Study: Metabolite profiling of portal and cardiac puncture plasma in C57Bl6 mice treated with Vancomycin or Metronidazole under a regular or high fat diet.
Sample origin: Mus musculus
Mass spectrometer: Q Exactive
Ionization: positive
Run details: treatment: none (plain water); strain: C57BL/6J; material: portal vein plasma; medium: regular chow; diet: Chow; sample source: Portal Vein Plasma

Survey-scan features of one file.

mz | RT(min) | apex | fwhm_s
186.029 | 6.42 | 6.9e5 | 4
258.190 | 6.42 | 3.7e5 | 3
217.103 | 6.42 | 2.6e5 | 7
480.306 | 6.42 | 2.7e6 | 3
103.053 | 6.42 | 3.0e5 | 2
207.146 | 6.42 | 2.9e5 | 3
627.124 | 6.42 | 2.9e5 | 4
468.305 | 6.43 | 2.7e5 | 3
246.015 | 6.43 | 1.0e6 | 6
308.192 | 6.43 | 3.3e5 | 3
244.225 | 6.43 | 2.3e5 | 3
399.296 | 6.44 | 2.8e5 | 2
391.281 | 6.44 | 2.7e5 | 5
205.096 | 6.44 | 7.8e5 | 3
500.272 | 6.44 | 5.9e5 | 4
272.231 | 6.44 | 5.6e5 | 3
492.213 | 6.44 | 2.9e5 | 2
145.169 | 6.44 | 2.4e5 | 4
173.077 | 6.44 | 2.1e5 | 4
264.050 | 6.44 | 1.4e6 | 3
711.266 | 6.44 | 3.6e5 | 2
315.135 | 6.45 | 1.2e6 | 3
184.063 | 6.45 | 2.1e5 | 2
315.226 | 6.46 | 3.1e5 | 3
443.294 | 6.47 | 2.6e6 | 3
476.271 | 6.47 | 1.1e6 | 3
441.279 | 6.47 | 8.8e5 | 3
118.064 | 6.47 | 4.7e5 | 6
385.376 | 6.47 | 2.6e5 | 3
121.083 | 6.47 | 2.5e5 | 2
220.135 | 6.47 | 3.2e5 | 2
786.457 | 6.47 | 2.5e5 | 2
206.054 | 6.47 | 2.4e5 | 4
762.459 | 6.48 | 1.5e6 | 3
661.313 | 6.48 | 4.7e5 | 3
140.999 | 6.48 | 3.6e5 | 5
639.331 | 6.48 | 2.3e6 | 3
617.349 | 6.48 | 2.2e6 | 3
77.293 | 6.48 | 7.2e5 | 3
158.091 | 6.48 | 2.6e5 | 1
618.352 | 6.49 | 7.3e5 | 3
333.166 | 6.49 | 3.3e5 | 3
367.267 | 6.49 | 3.3e5 | 5
757.450 | 6.49 | 2.7e5 | 1
347.133 | 6.49 | 2.5e5 | 3
91.053 | 6.49 | 2.1e5 | 2
662.316 | 6.50 | 2.5e5 | 1
683.293 | 6.50 | 2.2e5 | 3
264.194 | 6.50 | 2.0e5 | 3
90.275 | 6.50 | 3.5e5 | 3
167.153 | 6.50 | 2.3e5 | 6
353.142 | 6.51 | 1.1e6 | 5
163.132 | 6.51 | 7.0e5 | 19
366.099 | 6.51 | 2.9e5 | 4
452.273 | 6.51 | 2.0e5 | 2
230.063 | 6.51 | 1.9e5 | 5
158.026 | 6.51 | 1.1e6 | 18
216.084 | 6.51 | 8.6e5 | 19
396.179 | 6.51 | 4.8e5 | 5
87.055 | 6.51 | 2.2e5 | 5
254.196 | 6.52 | 2.9e5 | 5
273.209 | 6.52 | 2.4e5 | 3
214.154 | 6.52 | 1.2e6 | 5
156.101 | 6.52 | 1.0e6 | 5
128.106 | 6.52 | 7.2e5 | 5
100.111 | 6.52 | 6.3e5 | 4
106.823 | 6.52 | 5.8e5 | 6
204.057 | 6.52 | 4.3e5 | 2
86.096 | 6.53 | 2.8e5 | 3
146.153 | 6.53 | 4.0e5 | 3
193.149 | 6.53 | 2.7e5 | 2
104.061 | 6.53 | 2.5e5 | 5
272.206 | 6.54 | 1.5e6 | 5
171.185 | 6.54 | 4.2e5 | 7
139.122 | 6.54 | 2.6e5 | 6
394.182 | 6.54 | 1.5e6 | 5
90.976 | 6.54 | 4.6e5 | 5
399.305 | 6.55 | 1.8e6 | 3
102.127 | 6.55 | 1.5e6 | 18
204.057 | 6.55 | 5.1e5 | 3
173.077 | 6.55 | 2.4e5 | 3
124.086 | 6.55 | 4.1e5 | 5
236.185 | 6.55 | 2.0e5 | 3
115.069 | 6.56 | 1.8e6 | 1
200.073 | 6.56 | 7.7e5 | 3
101.070 | 6.56 | 7.3e5 | 18
75.099 | 6.56 | 3.3e5 | 7
204.044 | 6.57 | 7.7e5 | 3
201.068 | 6.57 | 6.0e5 | 3
467.292 | 6.57 | 2.5e5 | 5
289.044 | 6.57 | 3.7e5 | 3
115.069 | 6.57 | 3.0e6 | 1
456.401 | 6.57 | 3.7e5 | 2
160.132 | 6.57 | 3.3e5 | 3
790.565 | 6.58 | 2.6e6 | 3
115.062 | 6.58 | 9.1e5 | 3
249.105 | 6.58 | 6.5e5 | 3
489.222 | 6.58 | 3.5e5 | 3
245.184 | 6.58 | 3.0e5 | 3
282.227 | 6.58 | 3.0e5 | 3
291.043 | 6.58 | 2.3e5 | 2
467.240 | 6.58 | 2.1e5 | 2
790.602 | 6.58 | 1.1e6 | 3
520.330 | 6.58 | 8.5e5 | 4
86.071 | 6.58 | 4.1e5 | 3
204.058 | 6.58 | 3.4e5 | 3
354.182 | 6.59 | 2.3e6 | 3
376.164 | 6.59 | 2.7e5 | 3
604.350 | 6.59 | 9.7e5 | 5
454.386 | 6.60 | 3.4e5 | 3
766.567 | 6.60 | 1.8e6 | 3
411.305 | 6.60 | 3.4e5 | 3
764.551 | 6.60 | 3.2e5 | 3
766.603 | 6.60 | 3.1e5 | 3
173.070 | 6.61 | 1.5e6 | 3
415.300 | 6.61 | 1.2e6 | 3
89.615 | 6.61 | 2.4e5 | 1
89.616 | 6.61 | 3.6e5 | 2
130.097 | 6.61 | 3.0e5 | 3
86.948 | 6.61 | 2.4e5 | 1
794.597 | 6.62 | 1.6e6 | 5
74.096 | 6.62 | 2.1e6 | 2
86.949 | 6.62 | 1.0e6 | 1
427.386 | 6.62 | 2.7e5 | 3
87.060 | 6.63 | 4.7e5 | 1
792.581 | 6.64 | 1.7e6 | 4
796.576 | 6.64 | 1.6e6 | 4
794.559 | 6.65 | 4.2e5 | 4
146.091 | 6.65 | 3.1e5 | 3
796.611 | 6.65 | 6.3e5 | 5
792.544 | 6.65 | 6.2e5 | 3
146.059 | 6.65 | 2.0e5 | 3
87.061 | 6.65 | 2.3e6 | 3
87.060 | 6.65 | 1.8e6 | 3
159.091 | 6.65 | 4.5e5 | 3
195.638 | 6.66 | 3.8e5 | 2
87.172 | 6.66 | 3.2e5 | 4
428.371 | 6.66 | 1.1e6 | 3
86.726 | 6.66 | 6.3e5 | 3
86.724 | 6.66 | 4.2e5 | 3
768.582 | 6.67 | 2.7e6 | 3
74.096 | 6.67 | 2.6e6 | 6
87.396 | 6.67 | 1.2e6 | 1
778.531 | 6.67 | 6.0e5 | 3
768.545 | 6.67 | 5.9e5 | 2
87.507 | 6.67 | 7.7e5 | 1
798.590 | 6.68 | 5.5e5 | 4
412.289 | 6.68 | 2.0e5 | 4
742.568 | 6.69 | 6.9e5 | 3
329.313 | 6.69 | 2.1e5 | 2
87.174 | 6.69 | 1.8e6 | 3
87.285 | 6.69 | 8.3e5 | 3
87.509 | 6.69 | 2.9e6 | 3
87.508 | 6.69 | 2.3e6 | 3
87.172 | 6.69 | 1.3e6 | 3
84.282 | 6.69 | 8.5e5 | 1
301.119 | 6.69 | 5.7e5 | 3
196.646 | 6.69 | 4.8e5 | 3
787.519 | 6.69 | 4.8e5 | 3
87.620 | 6.69 | 3.7e5 | 2
196.897 | 6.69 | 2.0e5 | 3
84.393 | 6.70 | 5.8e5 | 1
87.622 | 6.70 | 4.0e5 | 3
771.600 | 6.70 | 3.2e5 | 3
770.560 | 6.70 | 1.1e6 | 3
87.619 | 6.70 | 4.3e5 | 3
209.091 | 6.70 | 3.7e5 | 3
117.065 | 6.70 | 3.5e5 | 3
399.355 | 6.71 | 2.6e5 | 1
380.253 | 6.71 | 2.5e5 | 3
424.339 | 6.72 | 6.6e5 | 4
758.617 | 6.73 | 2.1e6 | 5
84.059 | 6.73 | 2.9e5 | 6
761.651 | 6.73 | 2.6e5 | 5
184.072 | 6.74 | 1.4e6 | 12
189.889 | 6.74 | 3.4e5 | 6
759.473 | 6.74 | 3.4e5 | 5
189.639 | 6.75 | 9.0e5 | 5
84.507 | 6.75 | 2.6e6 | 5
84.505 | 6.75 | 1.3e6 | 2
84.730 | 6.75 | 2.3e5 | 4
84.506 | 6.76 | 1.3e6 | 6
84.619 | 6.76 | 1.2e6 | 5
759.492 | 6.76 | 1.0e6 | 4
84.617 | 6.76 | 6.4e5 | 5
270.216 | 6.76 | 2.4e5 | 2
770.053 | 6.77 | 2.2e5 | 4
744.583 | 6.78 | 1.9e6 | 3
746.561 | 6.78 | 1.8e6 | 4
425.284 | 6.78 | 2.9e5 | 3
763.590 | 6.78 | 2.2e6 | 6
746.598 | 6.78 | 2.2e6 | 3
81.393 | 6.78 | 3.3e5 | 3
398.323 | 6.79 | 1.1e6 | 3
81.616 | 6.79 | 8.0e5 | 2
718.567 | 6.79 | 5.9e5 | 3
748.575 | 6.79 | 5.7e5 | 4
782.051 | 6.79 | 2.4e5 | 4
716.552 | 6.79 | 3.8e5 | 2
382.269 | 6.79 | 2.1e5 | 2
166.085 | 6.80 | 2.6e6 | 1
206.091 | 6.80 | 1.2e6 | 3
234.097 | 6.80 | 9.5e5 | 3
232.081 | 6.80 | 5.8e5 | 3
754.529 | 6.80 | 4.1e5 | 3
774.555 | 6.80 | 4.1e5 | 3
204.075 | 6.80 | 2.1e5 | 3
564.355 | 6.80 | 6.3e5 | 3
81.615 | 6.80 | 5.8e5 | 3
81.728 | 6.80 | 3.9e5 | 3
748.608 | 6.80 | 3.3e5 | 3
749.580 | 6.80 | 2.4e5 | 3
81.727 | 6.80 | 2.3e5 | 2
781.045 | 6.80 | 2.1e5 | 4
205.096 | 6.81 | 2.3e5 | 3
228.047 | 6.81 | 2.2e5 | 5
175.049 | 6.81 | 2.1e5 | 2
690.536 | 6.81 | 2.1e5 | 3
720.583 | 6.81 | 1.4e6 | 4
720.547 | 6.81 | 9.7e5 | 3
427.300 | 6.81 | 7.3e5 | 10
228.073 | 6.81 | 5.2e5 | 4
254.063 | 6.81 | 4.0e5 | 2
246.077 | 6.81 | 2.5e5 | 11
791.626 | 6.81 | 2.0e5 | 2
776.607 | 6.81 | 2.0e5 | 4
706.532 | 6.82 | 2.0e6 | 3
648.375 | 6.82 | 1.2e6 | 4
369.283 | 6.82 | 3.7e5 | 3
88.075 | 6.82 | 3.0e5 | 4
135.101 | 6.82 | 2.3e5 | 3
653.330 | 6.82 | 2.0e5 | 4
193.096 | 6.82 | 2.1e6 | 4
83.060 | 6.82 | 2.2e5 | 2
202.052 | 6.82 | 2.2e5 | 3
276.099 | 6.82 | 2.0e5 | 2
191.080 | 6.82 | 2.0e6 | 4
347.139 | 6.82 | 8.3e5 | 3
176.070 | 6.82 | 8.0e5 | 4
301.282 | 6.82 | 5.8e5 | 4
204.044 | 6.82 | 4.3e5 | 8
252.180 | 6.82 | 3.2e5 | 3
371.324 | 6.82 | 3.0e5 | 3
102.127 | 6.83 | 1.8e6 | 3
128.130 | 6.83 | 1.6e6 | 1
204.038 | 6.83 | 2.3e5 | 6
393.306 | 6.83 | 2.0e5 | 3
173.129 | 6.83 | 1.8e6 | 1
175.139 | 6.83 | 1.4e6 | 1
396.308 | 6.83 | 3.4e5 | 3
118.064 | 6.83 | 2.3e5 | 11
272.206 | 6.84 | 9.9e5 | 4
114.066 | 6.84 | 2.5e5 | 10
135.101 | 6.84 | 2.0e5 | 1
213.062 | 6.84 | 1.1e6 | 5
369.121 | 6.84 | 2.9e5 | 3
144.981 | 6.85 | 8.8e5 | 5
149.059 | 6.85 | 5.0e5 | 4
221.090 | 6.85 | 2.8e5 | 4
167.083 | 6.85 | 2.0e5 | 3
131.048 | 6.85 | 3.4e5 | 3
210.049 | 6.86 | 1.6e6 | 3
127.124 | 6.86 | 9.3e5 | 4
352.068 | 6.86 | 4.6e5 | 4
776.571 | 6.86 | 2.8e5 | 4
204.039 | 6.86 | 2.4e5 | 10
140.999 | 6.87 | 2.8e5 | 12
370.292 | 6.87 | 5.9e5 | 3
372.308 | 6.87 | 1.3e6 | 3
130.158 | 6.87 | 1.1e6 | 4
218.099 | 6.87 | 9.3e5 | 4
382.292 | 6.88 | 7.3e5 | 3
74.071 | 6.88 | 5.4e5 | 3
81.017 | 6.88 | 3.9e5 | 12
88.112 | 6.88 | 4.7e5 | 4
102.127 | 6.89 | 2.4e6 | 4
171.148 | 6.89 | 1.0e6 | 3
101.070 | 6.90 | 8.3e5 | 6
139.122 | 6.90 | 2.8e5 | 10
130.097 | 6.91 | 1.1e6 | 3
83.060 | 6.91 | 3.6e5 | 8
128.081 | 6.92 | 2.9e6 | 3
286.221 | 6.92 | 9.8e5 | 3
101.070 | 6.92 | 9.3e5 | 3
173.077 | 6.92 | 4.2e5 | 5
151.096 | 6.92 | 3.1e5 | 11
146.164 | 6.92 | 3.1e5 | 6
173.200 | 6.92 | 2.8e5 | 10
195.122 | 6.93 | 5.6e5 | 12
124.086 | 6.93 | 3.8e5 | 11
158.153 | 6.93 | 4.0e5 | 3
135.101 | 6.93 | 2.4e5 | 6
368.276 | 6.93 | 2.2e5 | 3
198.184 | 6.94 | 3.9e5 | 37
155.010 | 6.94 | 3.8e5 | 3
72.080 | 6.95 | 1.9e6 | 1
229.201 | 6.95 | 2.2e5 | 3
231.115 | 6.95 | 8.2e5 | 38
347.296 | 6.95 | 5.5e5 | 3
74.060 | 6.95 | 2.9e5 | 4
276.124 | 6.95 | 2.7e5 | 4
103.130 | 6.95 | 2.2e5 | 8
288.153 | 6.96 | 2.1e5 | 3
362.017 | 6.96 | 1.9e5 | 3
165.054 | 6.97 | 1.4e6 | 3
154.122 | 6.97 | 5.5e5 | 3
226.043 | 6.97 | 9.7e5 | 2
136.075 | 6.97 | 9.6e5 | 4
274.095 | 6.97 | 3.9e5 | 6
261.129 | 6.97 | 2.4e5 | 6
123.043 | 6.97 | 2.3e5 | 2
608.381 | 6.98 | 4.4e5 | 5
613.334 | 6.98 | 2.2e5 | 2
276.094 | 6.98 | 2.1e5 | 4
100.075 | 6.98 | 3.2e5 | 7
150.127 | 6.99 | 1.8e6 | 4
234.156 | 6.99 | 1.3e6 | 5
194.127 | 6.99 | 6.1e5 | 5
209.104 | 6.99 | 3.3e5 | 6
692.400 | 7.00 | 1.1e6 | 3
697.355 | 7.00 | 5.5e5 | 4
81.017 | 7.00 | 3.8e5 | 25
346.704 | 7.00 | 2.4e5 | 1
102.127 | 7.01 | 2.7e6 | 7
355.217 | 7.01 | 5.6e5 | 4
193.140 | 7.01 | 5.6e5 | 2
139.122 | 7.01 | 3.0e5 | 15
344.276 | 7.01 | 2.0e5 | 2
185.164 | 7.02 | 8.1e5 | 3
167.153 | 7.02 | 4.0e5 | 36
239.147 | 7.02 | 2.4e5 | 21
217.103 | 7.03 | 3.8e5 | 6
116.081 | 7.03 | 1.1e6 | 1
86.096 | 7.04 | 4.5e5 | 1
102.127 | 7.04 | 2.7e6 | 2
173.200 | 7.04 | 3.2e5 | 23
145.169 | 7.04 | 2.6e5 | 21
90.091 | 7.05 | 4.3e5 | 3
143.153 | 7.05 | 4.1e5 | 22
83.060 | 7.05 | 2.6e5 | 10
116.081 | 7.05 | 1.9e6 | 1
160.107 | 7.05 | 1.6e6 | 2
146.979 | 7.05 | 3.3e5 | 10
176.065 | 7.06 | 9.0e5 | 1
100.111 | 7.06 | 2.1e5 | 25
135.101 | 7.06 | 2.2e5 | 24
144.981 | 7.07 | 5.2e5 | 10
151.096 | 7.07 | 3.4e5 | 22
133.104 | 7.07 | 2.8e6 | 1
130.086 | 7.07 | 2.4e6 | 4
192.158 | 7.07 | 9.0e5 | 4
780.544 | 7.08 | 2.8e5 | 4
237.085 | 7.08 | 2.8e5 | 4
312.038 | 7.09 | 3.0e5 | 5
244.051 | 7.09 | 2.1e5 | 5
329.140 | 7.10 | 3.5e5 | 3
118.097 | 7.11 | 5.7e5 | 3
226.081 | 7.11 | 2.0e5 | 4
133.105 | 7.12 | 2.4e6 | 1
116.143 | 7.13 | 2.1e5 | 4
102.127 | 7.13 | 2.4e6 | 2
799.661 | 7.15 | 1.0e6 | 6
652.406 | 7.15 | 3.6e5 | 4
189.086 | 7.16 | 1.3e6 | 4
783.630 | 7.16 | 4.9e5 | 4
172.059 | 7.16 | 2.5e5 | 4
75.099 | 7.16 | 1.1e6 | 3
166.052 | 7.16 | 6.6e5 | 2
104.052 | 7.16 | 4.0e5 | 2
211.068 | 7.16 | 3.4e5 | 5
368.717 | 7.16 | 2.6e5 | 4
170.023 | 7.16 | 2.6e5 | 5
148.042 | 7.17 | 2.0e6 | 5
377.230 | 7.17 | 1.2e6 | 4
736.426 | 7.17 | 7.4e5 | 4
75.100 | 7.17 | 7.5e5 | 1
102.127 | 7.18 | 2.4e6 | 3
133.031 | 7.18 | 1.5e6 | 4
151.061 | 7.18 | 5.5e5 | 3
194.021 | 7.18 | 4.9e5 | 4
377.732 | 7.18 | 3.9e5 | 4
114.091 | 7.19 | 7.5e5 | 3
344.226 | 7.19 | 3.8e5 | 4
771.630 | 7.19 | 2.2e5 | 5
273.088 | 7.19 | 3.5e5 | 3
302.194 | 7.19 | 3.1e5 | 3
757.614 | 7.20 | 6.2e5 | 4
773.645 | 7.20 | 7.6e5 | 5
140.999 | 7.20 | 2.7e5 | 25
788.664 | 7.22 | 2.2e6 | 6
176.065 | 7.22 | 1.8e6 | 2
760.633 | 7.22 | 4.9e5 | 5
75.099 | 7.22 | 6.4e5 | 4
312.038 | 7.22 | 2.3e5 | 4
192.158 | 7.22 | 3.2e5 | 4
759.629 | 7.23 | 1.0e6 | 5
729.584 | 7.23 | 7.1e5 | 5
102.127 | 7.24 | 2.4e6 | 4
133.104 | 7.24 | 1.8e6 | 2
731.599 | 7.24 | 1.5e6 | 5
